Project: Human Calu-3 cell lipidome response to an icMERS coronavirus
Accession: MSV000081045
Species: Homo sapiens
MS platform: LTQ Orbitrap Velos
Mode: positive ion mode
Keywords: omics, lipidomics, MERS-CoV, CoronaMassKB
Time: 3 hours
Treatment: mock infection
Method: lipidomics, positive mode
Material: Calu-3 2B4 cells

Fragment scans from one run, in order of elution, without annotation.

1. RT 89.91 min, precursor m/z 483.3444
259.1725	151
329.3168	164
353.2834	192
399.2461	154
400.8341	160
423.3250	508
425.3058	419
465.4128	999
466.4873	363
475.0217	733

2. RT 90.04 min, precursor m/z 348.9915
233.0202	301
247.0951	220
267.0412	530
275.1489	175
289.2102	214
303.3565	287
306.1793	203
311.2131	214
331.2617	999
340.2029	270

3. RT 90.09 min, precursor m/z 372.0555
104.9921	62
228.9012	999
283.2637	33
314.0015	32
315.0105	271

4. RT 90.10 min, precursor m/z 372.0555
260.2783	34
287.1294	123
290.1302	47
295.3148	36
312.2428	80
314.0357	999
315.1191	116
354.4152	125
355.3692	195
356.1535	306
